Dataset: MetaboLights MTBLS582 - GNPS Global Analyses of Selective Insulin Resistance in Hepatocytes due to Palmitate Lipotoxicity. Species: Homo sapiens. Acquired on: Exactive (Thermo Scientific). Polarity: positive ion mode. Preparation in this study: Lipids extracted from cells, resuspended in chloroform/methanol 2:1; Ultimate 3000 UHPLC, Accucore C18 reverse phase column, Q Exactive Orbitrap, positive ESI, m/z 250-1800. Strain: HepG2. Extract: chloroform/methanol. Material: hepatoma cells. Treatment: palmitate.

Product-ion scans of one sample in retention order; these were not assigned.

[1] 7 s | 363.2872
(80.9484,0.05) (89.0604,0.13) (90.9772,0.75) (92.1108,0.07) (110.8662,0.05) (120.1333,0.05) (134.8901,0.05) (150.9431,0.05) (158.9642,0.29) (164.9203,0.08) (332.3468,0.06) (363.2870,1.00)

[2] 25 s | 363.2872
(80.9486,0.08) (89.0602,0.20) (90.9773,0.71) (94.0728,0.05) (158.9639,0.37) (164.9206,0.05) (205.8905,0.07) (270.8751,0.05) (321.2371,0.06) (363.2870,1.00)

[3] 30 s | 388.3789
(87.0447,0.05) (89.0604,1.00) (89.0834,0.01) (107.0706,0.03) (115.0564,0.02) (131.0702,0.02) (133.0860,0.68) (159.0818,0.02) (177.1121,0.17) (221.1388,0.01) (239.1485,0.01) (283.1752,0.02) (294.0704,0.02) (295.0741,0.06) (311.0516,0.01) (327.2020,0.02) (371.2276,0.09)

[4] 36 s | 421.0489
(81.0706,0.02) (87.0447,0.04) (89.0604,0.13) (99.0447,0.03) (99.0809,0.02) (111.0440,0.02) (115.0756,0.03) (117.0914,0.02) (133.0860,0.08) (155.0700,0.02) (169.0646,0.02) (173.0961,0.02) (174.0997,0.01) (175.0965,0.02) (177.1121,0.01) (184.0737,0.01) (186.0497,0.03) (201.0369,0.04) (233.0086,0.01) (235.0964,0.13) (236.0998,0.13) (262.0804,0.03) (278.0756,0.04) (294.0709,1.00) (310.0479,0.16) (421.0482,0.59)

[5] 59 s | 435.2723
(80.9486,0.03) (90.9771,0.04) (98.9848,0.10) (131.0437,0.03) (167.0032,0.03) (220.9347,0.03) (321.1434,0.14) (435.2708,1.00)

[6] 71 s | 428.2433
(85.0290,0.01) (88.0763,0.12) (99.0809,0.02) (116.0300,0.02) (138.8569,0.01) (169.9511,0.01) (211.0750,0.10) (239.0701,0.03) (309.1484,1.00) (311.1627,0.05) (319.1706,0.02) (336.1740,0.03) (341.1741,0.03) (351.1950,0.88)

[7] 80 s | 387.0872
(80.9487,0.02) (88.0763,0.02) (91.0549,0.02) (92.9851,0.02) (93.0703,0.02) (105.0704,0.02) (125.0055,0.02) (133.0648,0.02) (151.0502,0.12) (153.0299,0.03) (166.0608,0.21) (167.0446,0.16) (168.0529,0.45) (169.0608,0.08) (184.0344,0.04) (194.0563,0.02) (228.0936,0.02) (229.1017,0.02) (260.0637,0.02) (261.0726,0.12) (262.0805,0.22) (290.0398,0.02) (292.0364,0.08) (370.0842,0.76) (387.0870,1.00)

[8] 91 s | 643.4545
(141.0597,0.03) (301.1406,0.74) (365.3022,1.00)

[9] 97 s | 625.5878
(77.0281,0.01) (92.1118,0.01) (169.2082,0.02) (198.0705,0.02) (307.3102,0.41) (308.2945,1.00) (325.3214,0.34) (438.9492,0.01) (458.5169,0.01) (589.5654,0.16)

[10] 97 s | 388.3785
(78.8986,0.05) (89.0604,1.00) (116.9684,0.23) (118.9579,0.05) (133.0859,0.75) (177.1121,0.22) (195.0362,0.21) (285.3503,0.07) (371.0872,0.23)

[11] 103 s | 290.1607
(85.0650,0.01) (90.9772,0.02) (101.0422,0.04) (116.0531,0.59) (172.1153,1.00) (204.0879,0.02) (206.1030,0.09) (290.1602,0.64)

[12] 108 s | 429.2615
(135.9403,0.06) (140.0037,0.06) (248.8905,0.05) (301.1396,0.10) (317.1349,0.08) (323.2591,0.11) (369.1233,0.55) (371.1616,0.08) (429.2601,1.00)

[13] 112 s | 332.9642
(78.0969,0.01) (89.0602,0.02) (90.8683,0.01) (91.0548,0.08) (98.9850,0.10) (147.1766,0.01) (161.0378,0.01) (165.9781,0.07) (166.9858,1.00) (173.1151,0.01) (183.2131,0.01) (227.2008,0.03) (240.2687,0.06) (257.0200,0.02) (277.7523,0.01) (332.9641,0.66)

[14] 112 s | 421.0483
(80.9484,0.29) (90.9771,0.48) (158.9644,0.12) (171.1375,0.35) (172.1417,0.07) (184.0338,0.10) (216.9230,0.09) (261.0705,0.08) (262.0806,0.07) (325.9988,0.09) (404.0444,1.00) (421.0475,0.77)

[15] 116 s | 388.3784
(86.9225,0.05) (89.0603,1.00) (112.1272,0.04) (116.9679,0.11) (133.0859,0.78) (177.1123,0.24) (195.0358,0.20) (321.7291,0.05)

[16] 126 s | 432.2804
(80.9486,0.09) (89.0603,1.00) (90.9770,0.13) (133.0856,0.58) (177.1128,0.07) (298.1819,0.06)

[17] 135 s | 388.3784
(89.0603,1.00) (116.9685,0.12) (133.0858,0.75) (170.1264,0.05) (172.9097,0.04) (174.9402,0.04) (177.1121,0.20) (195.0367,0.08) (370.2805,0.08) (371.2258,0.07)

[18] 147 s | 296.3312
(86.0605,0.02) (88.0762,0.18) (90.9773,0.03) (117.9795,0.01) (166.0095,0.02) (168.0424,0.03) (184.0192,0.48) (240.0827,0.05) (274.2711,0.01) (296.3309,1.00)

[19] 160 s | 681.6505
(88.1173,0.04) (93.0362,0.04) (100.1125,0.36) (113.0526,0.05) (152.0502,0.05) (184.0733,0.05) (364.3576,0.26) (381.3827,1.00) (645.6284,0.39)

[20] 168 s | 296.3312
(80.9485,0.01) (86.0607,0.01) (87.0925,0.01) (88.0763,0.18) (90.9772,0.02) (92.1112,0.01) (110.8434,0.01) (166.0095,0.01) (168.0419,0.01) (184.0191,0.39) (240.0806,0.02) (296.3308,1.00)

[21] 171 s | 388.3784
(89.0603,1.00) (116.9680,0.34) (120.1263,0.05) (133.0856,0.71) (177.1118,0.20) (195.0360,0.24) (196.9658,0.05) (222.1251,0.05) (265.1962,0.05) (370.2815,0.09)

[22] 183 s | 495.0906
(102.0555,0.03) (165.0206,0.03) (365.3013,0.06) (367.0150,0.04) (369.0755,0.15) (372.9507,0.03) (478.0877,1.00) (484.0935,0.03) (495.0923,0.44)

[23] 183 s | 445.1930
(80.0553,0.19) (86.0903,0.17) (89.0605,1.00) (91.0581,0.27) (92.1058,0.19) (102.0679,0.28) (133.0860,0.32) (136.9046,0.19) (336.9460,0.20) (359.0273,0.33) (404.7053,0.20)

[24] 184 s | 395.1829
(87.0444,0.04) (92.1110,0.07) (395.1825,1.00)

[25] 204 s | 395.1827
(80.0328,0.03) (87.9741,0.04) (89.0602,0.03) (153.0907,0.03) (239.1620,0.06) (243.1588,0.03) (327.7020,0.03) (395.1821,1.00)

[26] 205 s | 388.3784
(89.0604,1.00) (116.9683,0.20) (133.0859,0.69) (146.9034,0.04) (153.0571,0.04) (177.1127,0.15) (184.8878,0.05) (195.0355,0.09) (371.2298,0.06)

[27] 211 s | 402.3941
(86.9784,0.04) (90.9776,0.06) (114.9549,0.04) (119.0700,0.04) (124.0441,0.04) (129.9874,0.06) (189.8868,0.04) (283.2634,0.23) (340.3558,0.38) (363.3111,0.05) (384.3885,0.06) (402.3942,1.00)

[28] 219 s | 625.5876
(307.3105,0.38) (308.2945,1.00) (325.3210,0.42) (589.5657,0.16)

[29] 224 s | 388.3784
(89.0602,1.00) (116.9682,0.25) (133.0859,0.64) (163.1547,0.05) (177.1118,0.18) (184.8890,0.06) (195.0361,0.18) (288.9615,0.04)

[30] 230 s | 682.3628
(100.1124,0.52) (101.1158,0.05) (171.8914,0.05) (264.2374,0.05) (364.3570,0.19) (365.3605,0.20) (381.3836,1.00) (382.3867,0.66) (410.2594,0.05) (581.2414,0.19) (645.6267,0.26) (646.6311,0.79)

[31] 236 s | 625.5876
(307.3104,0.36) (308.2945,1.00) (325.3210,0.37) (589.5667,0.17)

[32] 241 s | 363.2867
(80.9486,0.02) (89.0603,0.08) (90.9772,0.41) (92.1040,0.02) (133.0869,0.02) (149.0228,0.03) (158.9641,0.19) (164.9206,0.03) (321.2397,0.04) (322.2717,0.61) (363.2870,1.00)

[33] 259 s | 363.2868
(85.1021,0.02) (89.0603,0.12) (90.9773,0.38) (92.1105,0.02) (149.0229,0.06) (158.9641,0.16) (164.9201,0.02) (236.8086,0.02) (306.3468,0.02) (310.3083,0.02) (321.2392,0.06) (322.2714,1.00) (363.2868,0.95)

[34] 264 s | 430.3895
(80.9489,0.03) (88.0763,1.00) (90.9771,0.70) (96.9382,0.03) (134.0793,0.03) (158.9639,0.58) (226.9513,0.34) (251.0375,0.03) (253.9388,0.03) (294.8770,0.04) (311.2943,0.87) (351.2501,0.03) (389.1016,0.03) (430.3900,0.06)

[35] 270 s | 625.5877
(307.3105,0.36) (308.2944,1.00) (325.3209,0.42) (571.5589,0.02) (589.5663,0.17)

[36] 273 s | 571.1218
(89.0604,0.05) (90.9772,0.10) (96.9113,0.05) (125.0429,0.04) (184.0344,0.11) (200.0288,0.07) (227.1979,0.05) (259.0595,0.06) (260.0657,0.21) (261.0725,0.07) (262.0803,0.26) (293.0466,0.10) (309.0404,0.32) (335.8256,0.06) (446.1144,0.09) (541.5479,0.06) (554.1198,0.62) (571.1207,1.00)

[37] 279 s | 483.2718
(79.0141,0.05) (82.9682,0.05) (90.9772,0.14) (125.9234,0.06) (203.8792,0.06) (288.9243,0.06) (339.3892,0.06) (438.2508,0.06) (483.2653,1.00)

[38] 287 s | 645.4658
(89.0603,1.00) (118.9014,0.12) (126.1194,0.13) (133.0858,0.71) (158.8851,0.11) (360.7473,0.13) (375.9120,0.13) (609.0255,0.14)

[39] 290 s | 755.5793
(86.0970,0.11) (105.9347,0.05) (146.9819,0.38) (184.0733,0.13) (209.9100,0.06) (311.2911,0.07) (328.3993,0.06) (333.1958,0.06) (365.3023,0.39) (395.3993,0.07) (413.2665,1.00) (505.5042,0.07) (522.4272,0.06) (572.4797,0.12) (621.2327,0.07) (679.2070,0.07)

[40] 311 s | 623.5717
(80.9582,0.05) (90.9771,0.06) (228.8988,0.06) (278.9521,0.07) (306.2784,0.29) (307.3101,0.29) (308.2945,1.00) (323.3051,0.46) (324.2888,0.63) (325.3206,0.37) (341.3140,0.09) (416.4465,0.06) (458.9264,0.06) (482.1957,0.06) (487.8704,0.06) (587.5547,0.09)
